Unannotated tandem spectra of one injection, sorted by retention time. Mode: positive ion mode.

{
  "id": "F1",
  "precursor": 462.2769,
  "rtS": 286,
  "peaks": {"185.097": 1.000,"229.089": 0.443,"127.036": 0.346,"170.013": 0.245,"126.026": 0.211,"140.077": 0.205,"99.085": 0.167,"170.083": 0.165,"193.962": 0.165,"143.041": 0.159,"149.065": 0.156,"173.094": 0.154,"139.091": 0.150,"220.029": 0.139,"323.063": 0.139,"163.129": 0.137,"93.069": 0.132,"230.105": 0.130}
}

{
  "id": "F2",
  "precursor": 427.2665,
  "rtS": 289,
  "peaks": {"427.267": 1.000,"237.133": 0.156,"164.011": 0.150,"343.172": 0.139,"229.075": 0.137,"140.067": 0.131,"141.121": 0.131,"220.147": 0.131,"189.993": 0.127,"263.182": 0.123,"277.099": 0.123,"232.964": 0.119,"97.061": 0.116,"167.119": 0.114,"269.958": 0.114,"115.037": 0.112,"201.162": 0.112,"184.072": 0.110}
}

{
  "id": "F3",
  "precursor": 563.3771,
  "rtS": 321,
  "peaks": {"563.374": 1.000,"184.082": 0.183,"119.084": 0.176,"104.057": 0.169,"370.083": 0.162,"114.052": 0.158,"486.200": 0.156,"235.135": 0.151,"233.097": 0.149,"209.102": 0.144,"91.055": 0.142,"279.085": 0.140,"107.883": 0.138,"243.112": 0.131,"377.234": 0.131,"95.090": 0.126,"275.061": 0.126,"442.951": 0.126}
}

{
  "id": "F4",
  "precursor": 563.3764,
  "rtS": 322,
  "peaks": {"563.380": 1.000,"507.355": 0.142,"289.021": 0.132,"119.093": 0.130,"195.093": 0.121,"410.975": 0.116,"194.120": 0.115,"471.204": 0.115,"362.860": 0.113,"479.195": 0.113,"115.090": 0.103,"356.219": 0.101,"381.908": 0.099,"397.142": 0.099,"165.959": 0.097,"561.341": 0.096,"135.005": 0.094,"185.134": 0.092}
}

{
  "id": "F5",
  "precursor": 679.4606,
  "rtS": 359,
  "peaks": {"679.462": 1.000,"355.185": 0.137,"327.895": 0.129,"498.791": 0.127,"504.106": 0.120,"181.118": 0.114,"369.191": 0.110,"176.068": 0.108,"448.916": 0.108,"676.869": 0.108,"432.992": 0.106,"337.076": 0.104,"181.013": 0.102,"195.121": 0.102,"129.066": 0.100,"261.109": 0.100,"313.174": 0.100,"368.155": 0.100}
}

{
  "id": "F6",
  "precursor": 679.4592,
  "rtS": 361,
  "peaks": {"679.462": 1.000,"184.074": 0.187,"129.107": 0.158,"80.060": 0.156,"271.070": 0.150,"293.213": 0.150,"86.096": 0.135,"204.978": 0.131,"496.772": 0.131,"115.964": 0.129,"531.203": 0.129,"387.233": 0.127,"247.098": 0.123,"448.120": 0.123,"119.097": 0.121,"465.290": 0.119,"137.061": 0.117,"358.203": 0.117}
}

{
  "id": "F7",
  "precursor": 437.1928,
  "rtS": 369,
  "peaks": {"437.191": 1.000,"184.074": 0.137,"119.084": 0.116,"186.136": 0.071,"206.037": 0.071,"133.062": 0.070,"361.196": 0.066,"264.262": 0.065,"285.091": 0.064,"117.071": 0.063,"118.065": 0.063,"180.158": 0.061,"270.239": 0.061,"423.820": 0.060,"136.085": 0.059,"303.120": 0.057,"331.160": 0.057,"347.123": 0.057}
}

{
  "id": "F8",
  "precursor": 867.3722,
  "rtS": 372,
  "peaks": {"453.168": 1.000,"454.170": 0.279,"455.166": 0.122,"437.196": 0.076,"457.264": 0.059,"438.205": 0.047,"305.133": 0.042,"454.245": 0.032,"455.232": 0.028,"456.171": 0.027,"337.196": 0.027,"835.409": 0.026,"449.262": 0.026,"534.231": 0.024,"452.951": 0.024,"356.125": 0.022,"365.185": 0.022,"407.240": 0.022}
}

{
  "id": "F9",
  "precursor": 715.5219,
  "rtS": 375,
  "peaks": {"407.239": 1.000,"367.248": 0.157,"367.160": 0.145,"184.073": 0.114,"117.093": 0.113,"335.222": 0.109,"403.210": 0.108,"404.732": 0.102,"262.212": 0.091,"408.107": 0.086,"381.202": 0.083,"315.968": 0.082,"331.193": 0.079,"275.203": 0.078,"260.794": 0.077,"340.185": 0.077,"351.135": 0.077,"402.161": 0.077}
}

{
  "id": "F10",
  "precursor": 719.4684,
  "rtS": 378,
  "peaks": {"407.240": 1.000,"408.243": 0.314,"184.076": 0.186,"410.241": 0.126,"335.211": 0.112,"331.188": 0.110,"125.100": 0.101,"408.094": 0.095,"717.360": 0.090,"561.437": 0.089,"418.061": 0.085,"477.177": 0.085,"193.143": 0.083,"411.264": 0.083,"332.934": 0.081,"337.199": 0.078,"668.375": 0.078,"555.729": 0.076}
}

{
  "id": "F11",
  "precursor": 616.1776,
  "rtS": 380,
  "peaks": {"616.174": 1.000,"557.169": 0.285,"184.071": 0.213,"257.119": 0.156,"346.194": 0.156,"168.845": 0.146,"598.997": 0.146,"291.171": 0.141,"614.287": 0.129,"259.169": 0.122,"407.283": 0.120,"464.222": 0.118,"522.343": 0.118,"249.118": 0.116,"349.226": 0.116,"518.149": 0.116,"355.143": 0.112,"422.139": 0.112}
}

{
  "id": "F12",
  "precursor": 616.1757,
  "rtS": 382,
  "peaks": {"616.175": 1.000,"557.161": 0.379,"558.159": 0.198,"335.214": 0.160,"115.037": 0.152,"614.185": 0.139,"555.157": 0.134,"328.225": 0.112,"216.789": 0.100,"228.059": 0.100,"495.975": 0.099,"584.942": 0.099,"149.090": 0.097,"239.099": 0.097,"242.087": 0.097,"556.236": 0.094,"457.233": 0.093,"318.176": 0.091}
}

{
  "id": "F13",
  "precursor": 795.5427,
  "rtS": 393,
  "peaks": {"795.546": 1.000,"184.072": 0.368,"393.262": 0.185,"423.268": 0.151,"333.225": 0.138,"95.088": 0.131,"397.954": 0.122,"408.244": 0.122,"512.067": 0.118,"680.254": 0.118,"81.082": 0.116,"168.117": 0.116,"407.239": 0.116,"117.095": 0.114,"424.262": 0.114,"212.247": 0.112,"218.087": 0.112,"234.194": 0.112}
}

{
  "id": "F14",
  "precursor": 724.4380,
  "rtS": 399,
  "peaks": {"184.074": 1.000,"391.241": 0.414,"185.077": 0.173,"413.259": 0.120,"393.253": 0.112,"389.228": 0.106,"385.229": 0.088,"119.086": 0.086,"122.988": 0.084,"278.892": 0.079,"373.221": 0.079,"387.245": 0.077,"392.252": 0.077,"359.235": 0.075,"542.732": 0.074,"239.049": 0.072,"327.271": 0.071,"329.180": 0.071}
}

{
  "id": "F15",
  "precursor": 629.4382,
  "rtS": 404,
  "peaks": {"333.205": 1.000,"301.215": 0.572,"319.222": 0.478,"320.223": 0.349,"335.193": 0.237,"449.325": 0.195,"321.171": 0.190,"105.120": 0.143,"334.206": 0.141,"616.176": 0.134,"458.152": 0.120,"315.194": 0.117,"291.249": 0.113,"464.163": 0.113,"119.084": 0.110,"321.212": 0.110,"122.033": 0.108,"294.167": 0.108}
}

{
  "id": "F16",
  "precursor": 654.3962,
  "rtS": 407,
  "peaks": {"184.074": 1.000,"616.177": 0.805,"347.224": 0.265,"617.173": 0.224,"652.385": 0.203,"614.177": 0.182,"125.000": 0.179,"391.252": 0.164,"343.230": 0.148,"333.202": 0.141,"93.075": 0.132,"185.071": 0.125,"86.095": 0.122,"313.274": 0.117,"349.167": 0.114,"327.250": 0.102,"557.173": 0.101,"620.403": 0.101}
}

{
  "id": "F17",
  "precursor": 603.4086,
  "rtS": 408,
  "peaks": {"184.073": 1.000,"603.405": 0.936,"253.134": 0.198,"333.198": 0.186,"104.122": 0.184,"340.287": 0.177,"158.123": 0.174,"341.296": 0.169,"189.071": 0.162,"555.144": 0.157,"169.116": 0.155,"295.239": 0.148,"291.186": 0.138,"423.182": 0.136,"381.163": 0.134,"467.208": 0.134,"315.205": 0.129,"440.177": 0.129}
}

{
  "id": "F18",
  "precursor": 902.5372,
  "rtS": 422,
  "peaks": {"184.073": 1.000,"902.528": 0.226,"388.219": 0.148,"864.524": 0.145,"389.232": 0.141,"887.515": 0.122,"104.107": 0.114,"175.156": 0.114,"339.290": 0.109,"864.477": 0.109,"393.252": 0.108,"882.507": 0.105,"884.509": 0.105,"609.326": 0.102,"365.303": 0.098,"752.614": 0.095,"532.252": 0.093,"98.984": 0.091}
}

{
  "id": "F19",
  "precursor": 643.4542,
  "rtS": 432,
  "peaks": {"349.235": 1.000,"317.209": 0.700,"350.239": 0.232,"184.073": 0.152,"318.211": 0.146,"351.238": 0.063,"319.228": 0.059,"86.097": 0.048,"349.197": 0.032,"150.026": 0.031,"351.038": 0.030,"262.247": 0.030,"95.091": 0.030,"115.045": 0.027,"192.787": 0.027,"189.052": 0.025,"218.181": 0.025,"243.281": 0.025}
}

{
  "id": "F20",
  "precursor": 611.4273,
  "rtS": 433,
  "peaks": {"184.074": 1.000,"317.207": 0.953,"185.077": 0.234,"186.080": 0.231,"197.084": 0.231,"349.235": 0.150,"318.209": 0.145,"440.314": 0.134,"137.049": 0.129,"366.143": 0.112,"394.198": 0.106,"95.091": 0.101,"221.154": 0.101,"469.307": 0.101,"239.249": 0.097,"311.142": 0.095,"223.152": 0.094,"164.072": 0.093}
}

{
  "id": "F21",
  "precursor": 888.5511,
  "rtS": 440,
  "peaks": {"184.073": 1.000,"185.078": 0.135,"888.556": 0.130,"886.540": 0.090,"780.483": 0.088,"184.105": 0.087,"484.250": 0.085,"170.912": 0.082,"868.534": 0.078,"531.133": 0.078,"588.366": 0.071,"189.076": 0.067,"563.219": 0.067,"165.089": 0.066,"415.139": 0.066,"558.314": 0.066,"856.475": 0.066,"119.077": 0.064}
}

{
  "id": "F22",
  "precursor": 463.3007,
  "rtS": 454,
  "peaks": {"463.302": 1.000,"166.118": 0.206,"388.340": 0.206,"65.982": 0.203,"163.014": 0.189,"401.212": 0.186,"205.128": 0.183,"267.159": 0.181,"295.190": 0.178,"225.070": 0.172,"383.229": 0.169,"122.094": 0.166,"144.894": 0.163,"331.228": 0.158,"336.702": 0.158,"460.290": 0.158,"337.163": 0.149,"338.280": 0.149}
}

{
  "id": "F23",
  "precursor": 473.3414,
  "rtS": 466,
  "peaks": {"473.341": 1.000,"201.057": 0.102,"471.245": 0.102,"137.031": 0.096,"242.059": 0.088,"203.115": 0.086,"429.782": 0.086,"119.084": 0.082,"140.982": 0.079,"145.102": 0.079,"177.127": 0.079,"107.086": 0.078,"363.196": 0.078,"224.927": 0.075,"143.083": 0.074,"269.122": 0.074,"300.122": 0.072,"142.950": 0.070}
}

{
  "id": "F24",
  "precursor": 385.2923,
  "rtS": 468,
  "peaks": {"385.291": 1.000,"324.327": 0.427,"325.328": 0.102,"109.106": 0.047,"324.384": 0.033,"235.120": 0.032,"265.039": 0.032,"81.073": 0.031,"86.098": 0.031,"152.159": 0.031,"143.088": 0.030,"348.272": 0.030,"227.022": 0.030,"325.390": 0.030,"324.798": 0.029,"259.060": 0.028,"331.779": 0.027,"110.975": 0.026}
}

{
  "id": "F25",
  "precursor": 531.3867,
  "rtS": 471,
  "peaks": {"531.387": 1.000,"143.017": 0.131,"173.024": 0.094,"116.060": 0.091,"133.087": 0.087,"184.089": 0.086,"126.096": 0.085,"502.237": 0.081,"218.848": 0.080,"217.970": 0.077,"203.055": 0.076,"121.036": 0.075,"288.251": 0.072,"425.184": 0.068,"365.186": 0.066,"111.049": 0.063,"222.905": 0.063,"336.208": 0.062}
}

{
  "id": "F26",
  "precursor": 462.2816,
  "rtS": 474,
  "peaks": {"462.280": 1.000,"226.140": 0.408,"208.133": 0.359,"290.135": 0.334,"134.098": 0.208,"266.098": 0.198,"353.063": 0.192,"244.866": 0.172,"290.179": 0.172,"177.132": 0.165,"235.019": 0.160,"163.111": 0.157,"196.088": 0.152,"197.039": 0.149,"237.059": 0.149,"435.932": 0.149,"123.083": 0.147,"139.081": 0.147}
}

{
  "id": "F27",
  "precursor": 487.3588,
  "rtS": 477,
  "peaks": {"487.356": 1.000,"151.013": 0.128,"200.961": 0.120,"343.219": 0.114,"197.988": 0.110,"376.230": 0.109,"339.140": 0.107,"170.977": 0.105,"319.144": 0.105,"118.978": 0.099,"253.105": 0.095,"443.296": 0.095,"413.690": 0.091,"430.136": 0.086,"175.119": 0.084,"189.065": 0.084,"376.257": 0.084,"307.108": 0.080}
}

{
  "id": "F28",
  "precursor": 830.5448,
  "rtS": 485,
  "peaks": {"184.074": 1.000,"812.537": 0.152,"828.533": 0.118,"308.154": 0.109,"813.504": 0.083,"339.288": 0.082,"437.329": 0.077,"151.876": 0.070,"377.263": 0.064,"125.004": 0.063,"307.136": 0.063,"390.297": 0.061,"320.267": 0.059,"117.021": 0.057,"289.176": 0.057,"448.366": 0.057,"637.474": 0.057,"681.482": 0.057}
}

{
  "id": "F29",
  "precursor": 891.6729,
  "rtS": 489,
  "peaks": {"537.395": 1.000,"538.396": 0.430,"184.074": 0.265,"341.302": 0.064,"377.273": 0.059,"539.395": 0.049,"181.913": 0.040,"671.480": 0.039,"534.392": 0.034,"334.762": 0.031,"178.891": 0.030,"231.132": 0.030,"833.459": 0.030,"178.136": 0.030,"222.095": 0.030,"390.290": 0.030,"199.036": 0.029,"488.095": 0.029}
}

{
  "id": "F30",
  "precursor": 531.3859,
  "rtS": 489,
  "peaks": {"531.387": 1.000,"143.017": 0.202,"529.390": 0.128,"89.018": 0.075,"124.086": 0.074,"157.125": 0.070,"245.221": 0.070,"161.026": 0.064,"305.213": 0.064,"283.167": 0.063,"115.024": 0.062,"325.221": 0.062,"265.979": 0.059,"361.291": 0.058,"455.170": 0.057,"133.037": 0.055,"151.069": 0.055,"529.344": 0.052}
}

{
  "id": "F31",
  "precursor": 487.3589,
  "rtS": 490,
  "peaks": {"487.359": 1.000,"221.095": 0.099,"163.146": 0.089,"392.221": 0.084,"197.133": 0.081,"407.231": 0.081,"190.127": 0.076,"223.272": 0.075,"139.119": 0.071,"161.053": 0.070,"257.163": 0.070,"429.276": 0.069,"289.166": 0.066,"165.089": 0.065,"205.023": 0.065,"362.065": 0.064,"373.252": 0.064,"184.077": 0.062}
}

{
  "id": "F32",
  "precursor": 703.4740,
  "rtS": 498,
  "peaks": {"184.073": 1.000,"703.478": 0.401,"104.107": 0.160,"331.236": 0.131,"337.161": 0.111,"454.200": 0.078,"412.899": 0.074,"563.338": 0.069,"397.748": 0.068,"539.418": 0.068,"421.230": 0.067,"185.082": 0.065,"286.082": 0.064,"335.210": 0.064,"369.254": 0.064,"409.256": 0.062,"160.084": 0.059,"86.029": 0.058}
}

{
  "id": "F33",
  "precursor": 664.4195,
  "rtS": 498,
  "peaks": {"184.072": 1.000,"481.379": 0.374,"331.221": 0.328,"355.224": 0.270,"332.222": 0.255,"664.420": 0.217,"88.952": 0.199,"521.344": 0.182,"135.125": 0.179,"520.981": 0.172,"135.081": 0.159,"169.999": 0.159,"183.938": 0.159,"286.173": 0.159,"184.105": 0.157,"224.954": 0.157,"269.129": 0.157,"379.225": 0.154}
}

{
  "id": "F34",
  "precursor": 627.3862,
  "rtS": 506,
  "peaks": {"259.094": 1.000,"263.125": 0.334,"260.098": 0.209,"243.134": 0.202,"301.143": 0.122,"264.121": 0.111,"373.211": 0.105,"195.101": 0.103,"402.184": 0.103,"623.411": 0.092,"275.166": 0.089,"265.123": 0.086,"469.381": 0.086,"341.307": 0.082,"479.316": 0.082,"258.766": 0.081,"387.104": 0.080,"212.064": 0.079}
}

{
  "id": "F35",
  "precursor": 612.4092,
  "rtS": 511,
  "peaks": {"612.407": 1.000,"333.237": 0.312,"186.128": 0.252,"117.097": 0.231,"118.106": 0.191,"385.248": 0.189,"331.220": 0.182,"283.275": 0.163,"244.166": 0.157,"215.143": 0.150,"447.295": 0.150,"405.221": 0.148,"203.035": 0.144,"157.107": 0.142,"253.976": 0.136,"346.102": 0.136,"377.206": 0.136,"430.298": 0.136}
}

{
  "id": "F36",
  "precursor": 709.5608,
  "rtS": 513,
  "peaks": {"353.269": 1.000,"379.282": 0.810,"380.283": 0.325,"354.269": 0.239,"351.250": 0.234,"349.271": 0.181,"350.299": 0.181,"184.074": 0.170,"363.292": 0.162,"396.306": 0.148,"195.799": 0.126,"174.998": 0.124,"633.702": 0.124,"691.454": 0.124,"129.071": 0.122,"707.510": 0.122,"339.289": 0.120,"412.241": 0.120}
}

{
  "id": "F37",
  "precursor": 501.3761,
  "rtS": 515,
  "peaks": {"501.374": 1.000,"121.066": 0.066,"184.078": 0.066,"358.816": 0.066,"165.005": 0.063,"149.056": 0.060,"127.073": 0.059,"283.266": 0.058,"420.923": 0.058,"207.100": 0.057,"396.967": 0.057,"231.168": 0.056,"241.083": 0.055,"144.954": 0.054,"301.950": 0.054,"423.071": 0.053,"169.049": 0.052,"223.056": 0.051}
}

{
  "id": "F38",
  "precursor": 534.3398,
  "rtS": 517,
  "peaks": {"534.341": 1.000,"422.212": 0.209,"423.216": 0.104,"115.023": 0.074,"532.386": 0.074,"531.327": 0.068,"509.372": 0.059,"101.034": 0.058,"186.038": 0.057,"143.019": 0.055,"222.115": 0.055,"238.107": 0.055,"109.093": 0.055,"149.078": 0.053,"266.095": 0.053,"248.036": 0.052,"299.100": 0.051,"331.250": 0.051}
}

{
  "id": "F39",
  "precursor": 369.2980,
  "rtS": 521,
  "peaks": {"369.299": 1.000,"324.328": 0.527,"325.331": 0.217,"216.151": 0.127,"335.362": 0.118,"367.244": 0.116,"95.084": 0.114,"167.175": 0.114,"199.019": 0.114,"124.088": 0.107,"367.019": 0.103,"312.276": 0.101,"231.090": 0.095,"109.064": 0.092,"260.132": 0.092,"232.212": 0.088,"324.283": 0.088,"301.291": 0.084}
}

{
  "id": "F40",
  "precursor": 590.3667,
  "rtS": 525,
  "peaks": {"590.363": 1.000,"262.146": 0.321,"418.221": 0.205,"478.234": 0.195,"234.145": 0.188,"176.139": 0.170,"223.096": 0.152,"475.278": 0.148,"534.322": 0.127,"131.118": 0.121,"588.349": 0.119,"449.315": 0.116,"126.058": 0.115,"207.141": 0.112,"208.154": 0.107,"530.349": 0.106,"264.156": 0.104,"282.171": 0.103}
}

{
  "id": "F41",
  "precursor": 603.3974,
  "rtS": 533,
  "peaks": {"603.398": 1.000,"543.376": 0.294,"409.273": 0.280,"544.393": 0.218,"521.396": 0.182,"361.213": 0.165,"249.104": 0.161,"491.278": 0.159,"309.216": 0.143,"279.203": 0.141,"392.194": 0.129,"217.064": 0.124,"185.080": 0.120,"334.249": 0.120,"545.376": 0.120,"353.205": 0.114,"306.155": 0.112,"389.206": 0.112}
}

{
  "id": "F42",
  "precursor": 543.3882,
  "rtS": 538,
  "peaks": {"543.383": 1.000,"137.103": 0.098,"258.270": 0.096,"285.272": 0.091,"146.057": 0.086,"197.084": 0.086,"118.089": 0.083,"312.293": 0.082,"475.304": 0.082,"359.065": 0.079,"345.230": 0.078,"151.153": 0.076,"97.106": 0.075,"226.089": 0.075,"239.087": 0.075,"291.144": 0.075,"534.940": 0.072,"405.301": 0.070}
}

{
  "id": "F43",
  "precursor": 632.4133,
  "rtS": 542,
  "peaks": {"632.416": 1.000,"460.266": 0.344,"572.393": 0.243,"301.211": 0.132,"573.401": 0.118,"251.089": 0.112,"520.285": 0.106,"424.273": 0.092,"506.337": 0.087,"302.209": 0.085,"461.263": 0.082,"629.441": 0.080,"269.106": 0.076,"408.170": 0.074,"242.282": 0.073,"288.163": 0.067,"193.125": 0.064,"314.186": 0.064}
}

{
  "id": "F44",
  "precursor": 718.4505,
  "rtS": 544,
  "peaks": {"718.451": 1.000,"658.426": 0.320,"184.076": 0.277,"546.300": 0.187,"337.160": 0.164,"334.160": 0.133,"716.441": 0.124,"659.435": 0.100,"270.147": 0.075,"513.381": 0.074,"335.255": 0.066,"120.091": 0.063,"324.197": 0.060,"369.154": 0.060,"587.368": 0.060,"249.124": 0.059,"261.231": 0.059,"321.133": 0.059}
}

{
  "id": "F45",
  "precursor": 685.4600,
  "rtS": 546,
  "peaks": {"685.461": 1.000,"608.438": 0.176,"392.241": 0.141,"190.113": 0.132,"629.406": 0.124,"123.942": 0.122,"640.934": 0.122,"233.113": 0.121,"452.278": 0.119,"615.909": 0.117,"162.102": 0.113,"347.297": 0.111,"122.105": 0.109,"647.027": 0.109,"665.425": 0.109,"558.780": 0.108,"99.081": 0.106,"184.072": 0.106}
}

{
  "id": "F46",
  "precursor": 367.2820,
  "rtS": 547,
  "peaks": {"324.324": 1.000,"184.086": 0.340,"275.275": 0.285,"184.169": 0.277,"183.189": 0.272,"361.034": 0.272,"337.148": 0.268,"365.227": 0.268,"227.091": 0.260,"95.084": 0.234,"325.330": 0.230,"123.119": 0.221,"77.038": 0.217,"124.088": 0.217,"338.142": 0.217,"296.685": 0.200,"149.010": 0.196,"335.318": 0.192}
}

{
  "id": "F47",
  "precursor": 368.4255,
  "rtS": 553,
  "peaks": {"324.324": 1.000,"368.422": 0.958,"123.131": 0.143,"325.325": 0.141,"164.176": 0.128,"327.257": 0.118,"125.002": 0.114,"109.067": 0.112,"267.267": 0.109,"120.907": 0.101,"183.188": 0.099,"99.041": 0.097,"153.089": 0.091,"109.103": 0.089,"184.172": 0.089,"175.203": 0.085,"316.306": 0.085,"324.379": 0.081}
}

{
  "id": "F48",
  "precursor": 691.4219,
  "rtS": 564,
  "peaks": {"691.420": 1.000,"184.074": 0.712,"688.409": 0.221,"186.128": 0.209,"688.470": 0.183,"157.100": 0.171,"249.121": 0.169,"117.093": 0.164,"447.198": 0.164,"263.124": 0.162,"99.085": 0.160,"123.080": 0.160,"233.206": 0.160,"310.248": 0.157,"200.866": 0.155,"689.476": 0.155,"166.113": 0.152,"253.169": 0.152}
}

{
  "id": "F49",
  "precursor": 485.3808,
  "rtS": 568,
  "peaks": {"485.376": 1.000,"461.451": 0.161,"222.157": 0.152,"329.242": 0.142,"225.076": 0.136,"457.416": 0.136,"119.056": 0.131,"315.184": 0.123,"187.018": 0.117,"221.166": 0.115,"461.379": 0.113,"425.372": 0.109,"361.302": 0.106,"445.241": 0.106,"174.153": 0.104,"347.316": 0.104,"460.367": 0.100,"109.099": 0.096}
}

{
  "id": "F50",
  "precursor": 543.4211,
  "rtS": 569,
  "peaks": {"543.424": 1.000,"370.251": 0.109,"107.051": 0.086,"166.056": 0.079,"258.143": 0.079,"225.075": 0.077,"257.310": 0.076,"320.140": 0.074,"432.313": 0.074,"137.059": 0.073,"227.090": 0.073,"304.120": 0.073,"325.250": 0.073,"505.369": 0.073,"285.299": 0.072,"315.191": 0.071,"156.062": 0.069,"197.078": 0.069}
}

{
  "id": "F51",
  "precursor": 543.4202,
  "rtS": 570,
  "peaks": {"543.425": 1.000,"258.140": 0.281,"370.251": 0.276,"482.378": 0.215,"185.084": 0.204,"183.067": 0.158,"212.135": 0.158,"221.086": 0.158,"227.064": 0.149,"165.057": 0.127,"217.026": 0.125,"177.092": 0.121,"209.044": 0.120,"216.081": 0.120,"137.061": 0.118,"199.087": 0.118,"147.043": 0.116,"139.074": 0.114}
}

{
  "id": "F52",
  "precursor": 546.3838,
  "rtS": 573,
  "peaks": {"546.376": 1.000,"185.082": 0.458,"543.422": 0.431,"139.080": 0.205,"544.364": 0.205,"183.066": 0.193,"544.430": 0.171,"377.193": 0.163,"121.068": 0.153,"434.258": 0.153,"435.255": 0.144,"437.215": 0.137,"167.072": 0.135,"201.072": 0.134,"360.249": 0.122,"323.146": 0.118,"79.065": 0.116,"490.342": 0.115}
}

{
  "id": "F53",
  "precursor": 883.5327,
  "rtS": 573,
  "peaks": {"883.533": 1.000,"184.076": 0.174,"552.369": 0.155,"551.355": 0.118,"306.051": 0.100,"639.305": 0.097,"695.400": 0.084,"880.542": 0.082,"571.319": 0.080,"307.977": 0.078,"677.366": 0.078,"551.460": 0.077,"273.133": 0.074,"405.309": 0.074,"329.159": 0.073,"695.498": 0.073,"586.473": 0.072,"579.446": 0.071}
}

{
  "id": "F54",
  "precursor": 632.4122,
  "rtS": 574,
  "peaks": {"632.413": 1.000,"211.097": 0.211,"293.170": 0.189,"630.400": 0.180,"516.330": 0.150,"572.389": 0.144,"244.139": 0.139,"266.137": 0.134,"308.153": 0.132,"570.372": 0.127,"117.095": 0.124,"262.138": 0.114,"460.262": 0.099,"216.144": 0.092,"337.269": 0.080,"124.051": 0.077,"169.041": 0.076,"319.223": 0.076}
}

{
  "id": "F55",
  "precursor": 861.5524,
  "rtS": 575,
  "peaks": {"184.074": 1.000,"415.177": 0.515,"527.291": 0.407,"519.362": 0.279,"859.581": 0.270,"639.299": 0.263,"421.238": 0.258,"673.496": 0.254,"200.134": 0.251,"659.634": 0.251,"185.078": 0.243,"217.120": 0.231,"474.515": 0.228,"471.235": 0.222,"528.293": 0.219,"840.571": 0.219,"675.340": 0.216,"521.308": 0.210}
}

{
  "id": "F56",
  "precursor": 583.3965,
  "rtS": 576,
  "peaks": {"215.105": 1.000,"216.108": 0.283,"263.126": 0.269,"195.098": 0.168,"358.210": 0.090,"301.150": 0.079,"329.172": 0.076,"264.120": 0.065,"343.180": 0.062,"330.176": 0.060,"233.120": 0.057,"235.125": 0.054,"261.112": 0.053,"221.109": 0.047,"359.215": 0.045,"211.159": 0.044,"226.136": 0.040,"230.138": 0.038}
}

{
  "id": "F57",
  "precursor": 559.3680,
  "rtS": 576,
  "peaks": {"559.369": 1.000,"241.073": 0.769,"197.083": 0.532,"151.083": 0.357,"557.325": 0.264,"195.069": 0.258,"157.127": 0.240,"503.009": 0.210,"169.052": 0.204,"97.104": 0.195,"397.181": 0.192,"211.094": 0.183,"223.058": 0.183,"211.136": 0.180,"371.248": 0.177,"536.383": 0.177,"557.538": 0.177,"185.155": 0.174}
}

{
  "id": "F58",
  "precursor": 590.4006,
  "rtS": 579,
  "peaks": {"590.403": 1.000,"478.275": 0.432,"310.319": 0.153,"479.275": 0.139,"407.251": 0.114,"366.146": 0.112,"370.281": 0.103,"478.376": 0.103,"480.283": 0.103,"278.197": 0.096,"124.086": 0.094,"320.149": 0.094,"123.049": 0.092,"360.154": 0.092,"177.103": 0.091,"373.451": 0.091,"367.151": 0.089,"423.296": 0.089}
}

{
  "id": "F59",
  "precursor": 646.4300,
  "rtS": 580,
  "peaks": {"646.430": 1.000,"234.149": 0.283,"586.414": 0.199,"534.299": 0.187,"644.412": 0.169,"283.122": 0.158,"535.303": 0.110,"262.144": 0.102,"223.099": 0.101,"587.404": 0.093,"280.155": 0.091,"235.154": 0.082,"281.158": 0.077,"263.151": 0.072,"477.255": 0.069,"589.369": 0.066,"216.104": 0.063,"322.162": 0.061}
}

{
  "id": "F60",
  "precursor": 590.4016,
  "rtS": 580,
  "peaks": {"590.404": 1.000,"478.283": 0.380,"479.283": 0.242,"478.386": 0.215,"427.400": 0.212,"378.269": 0.206,"154.087": 0.199,"224.227": 0.199,"245.130": 0.196,"177.116": 0.193,"317.121": 0.193,"141.098": 0.190,"366.150": 0.190,"310.310": 0.184,"463.268": 0.184,"170.944": 0.178,"184.067": 0.178,"427.203": 0.172}
}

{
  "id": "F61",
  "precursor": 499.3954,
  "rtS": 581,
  "peaks": {"499.395": 1.000,"329.255": 0.136,"135.118": 0.128,"184.072": 0.126,"184.890": 0.106,"444.847": 0.102,"194.142": 0.094,"313.168": 0.089,"341.307": 0.089,"183.105": 0.084,"224.915": 0.084,"210.161": 0.080,"433.210": 0.080,"283.258": 0.078,"212.096": 0.076,"161.132": 0.073,"204.127": 0.073,"341.069": 0.073}
}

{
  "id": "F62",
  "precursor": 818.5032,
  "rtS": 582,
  "peaks": {"184.074": 1.000,"818.500": 0.533,"759.498": 0.130,"332.182": 0.118,"816.495": 0.114,"735.506": 0.094,"125.138": 0.089,"186.073": 0.085,"392.205": 0.085,"816.559": 0.081,"395.165": 0.080,"185.078": 0.076,"758.510": 0.076,"127.071": 0.075,"617.517": 0.072,"407.251": 0.067,"157.130": 0.064,"333.200": 0.064}
}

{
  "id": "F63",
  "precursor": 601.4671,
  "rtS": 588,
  "peaks": {"601.465": 1.000,"282.168": 0.304,"275.140": 0.249,"338.263": 0.200,"283.173": 0.177,"240.156": 0.172,"337.257": 0.172,"223.154": 0.166,"584.779": 0.163,"157.100": 0.159,"249.187": 0.156,"301.218": 0.156,"281.204": 0.154,"224.144": 0.152,"330.075": 0.152,"186.129": 0.150,"191.074": 0.150,"206.989": 0.147}
}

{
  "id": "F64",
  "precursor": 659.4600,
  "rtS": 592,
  "peaks": {"659.461": 1.000,"495.266": 0.467,"599.440": 0.260,"551.332": 0.173,"607.393": 0.167,"547.334": 0.150,"487.312": 0.108,"439.201": 0.106,"465.326": 0.093,"334.125": 0.078,"381.274": 0.078,"269.151": 0.069,"353.211": 0.064,"600.443": 0.064,"577.451": 0.060,"417.269": 0.058,"333.140": 0.058,"354.206": 0.057}
}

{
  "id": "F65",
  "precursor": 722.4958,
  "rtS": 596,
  "peaks": {"685.434": 1.000,"663.454": 0.153,"551.329": 0.138,"686.442": 0.130,"664.452": 0.126,"607.389": 0.109,"413.264": 0.079,"608.394": 0.062,"495.262": 0.053,"552.332": 0.053,"496.273": 0.044,"305.147": 0.036,"491.344": 0.034,"184.074": 0.034,"609.400": 0.032,"685.538": 0.031,"607.457": 0.030,"720.531": 0.030}
}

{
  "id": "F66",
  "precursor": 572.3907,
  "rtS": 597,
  "peaks": {"572.395": 1.000,"460.268": 0.281,"266.138": 0.260,"400.244": 0.160,"248.132": 0.132,"149.060": 0.123,"512.376": 0.114,"569.424": 0.102,"317.167": 0.085,"249.127": 0.080,"220.132": 0.077,"202.127": 0.076,"570.431": 0.075,"177.099": 0.072,"462.273": 0.071,"174.140": 0.070,"221.142": 0.069,"458.289": 0.066}
}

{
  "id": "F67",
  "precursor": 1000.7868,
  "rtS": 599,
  "peaks": {"663.454": 1.000,"664.458": 0.587,"607.390": 0.300,"608.389": 0.189,"551.332": 0.160,"663.553": 0.077,"552.327": 0.076,"666.465": 0.063,"665.459": 0.059,"337.105": 0.037,"495.261": 0.036,"350.818": 0.031,"341.222": 0.030,"663.663": 0.030,"157.125": 0.028,"335.315": 0.027,"663.070": 0.027,"554.344": 0.026}
}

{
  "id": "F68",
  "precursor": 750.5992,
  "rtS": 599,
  "peaks": {"413.266": 1.000,"414.273": 0.469,"184.074": 0.227,"608.387": 0.187,"747.495": 0.187,"385.270": 0.172,"663.462": 0.167,"413.352": 0.163,"746.503": 0.156,"685.424": 0.154,"131.088": 0.137,"748.509": 0.133,"338.333": 0.119,"379.225": 0.119,"491.338": 0.107,"263.156": 0.102,"551.324": 0.102,"552.333": 0.102}
}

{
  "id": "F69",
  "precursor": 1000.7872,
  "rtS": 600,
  "peaks": {"663.455": 1.000,"664.456": 0.646,"607.392": 0.345,"608.395": 0.126,"551.328": 0.115,"665.460": 0.072,"337.107": 0.070,"663.562": 0.054,"341.267": 0.043,"610.391": 0.038,"552.330": 0.038,"341.230": 0.037,"338.100": 0.036,"685.422": 0.036,"410.213": 0.035,"609.402": 0.034,"666.450": 0.034,"335.214": 0.031}
}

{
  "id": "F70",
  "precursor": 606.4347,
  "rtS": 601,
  "peaks": {"276.158": 1.000,"322.162": 0.756,"606.435": 0.600,"336.182": 0.536,"258.148": 0.514,"434.289": 0.426,"217.123": 0.369,"364.171": 0.302,"235.131": 0.289,"190.121": 0.270,"277.162": 0.253,"435.293": 0.231,"259.154": 0.200,"294.168": 0.161,"337.185": 0.153,"189.126": 0.150,"218.123": 0.150,"448.305": 0.145}
}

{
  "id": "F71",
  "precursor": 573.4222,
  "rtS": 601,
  "peaks": {"573.424": 1.000,"247.103": 0.242,"177.088": 0.217,"377.240": 0.189,"332.216": 0.179,"461.294": 0.159,"248.097": 0.121,"353.122": 0.113,"266.142": 0.108,"460.261": 0.108,"179.072": 0.097,"193.123": 0.096,"346.937": 0.096,"378.214": 0.095,"118.088": 0.088,"512.368": 0.088,"223.097": 0.085,"349.122": 0.085}
}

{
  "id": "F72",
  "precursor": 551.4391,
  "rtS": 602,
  "peaks": {"243.134": 1.000,"226.129": 0.989,"551.434": 0.972,"225.126": 0.746,"355.257": 0.723,"337.248": 0.667,"309.250": 0.604,"467.379": 0.542,"101.868": 0.407,"133.085": 0.401,"197.128": 0.373,"384.144": 0.373,"411.179": 0.356,"279.147": 0.350,"381.108": 0.339,"530.845": 0.333,"212.102": 0.328,"280.158": 0.328}
}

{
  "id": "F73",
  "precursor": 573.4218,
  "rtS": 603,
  "peaks": {"573.421": 1.000,"461.295": 0.914,"177.090": 0.327,"248.087": 0.327,"247.106": 0.295,"248.125": 0.237,"331.238": 0.227,"220.099": 0.197,"460.262": 0.197,"462.281": 0.193,"377.243": 0.188,"193.090": 0.183,"169.113": 0.179,"247.133": 0.169,"97.104": 0.167,"485.314": 0.165,"531.307": 0.162,"239.058": 0.160}
}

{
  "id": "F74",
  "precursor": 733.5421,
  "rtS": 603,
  "peaks": {"184.074": 1.000,"733.542": 0.698,"175.132": 0.270,"87.044": 0.243,"688.461": 0.180,"689.443": 0.176,"203.131": 0.167,"731.469": 0.158,"406.220": 0.153,"537.198": 0.144,"51.011": 0.142,"607.438": 0.142,"479.277": 0.140,"730.018": 0.140,"177.111": 0.137,"543.047": 0.137,"341.127": 0.133,"693.973": 0.133}
}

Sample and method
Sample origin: Mus musculus
MS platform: maXis
Study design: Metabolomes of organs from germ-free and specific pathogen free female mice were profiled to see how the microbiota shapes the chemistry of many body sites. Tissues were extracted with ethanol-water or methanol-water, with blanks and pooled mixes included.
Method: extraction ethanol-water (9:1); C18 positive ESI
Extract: ethanol-water (9:1)
Genotype: germ free
Sex: female
Health: healthy
Study: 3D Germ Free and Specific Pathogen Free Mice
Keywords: mouse
Accession: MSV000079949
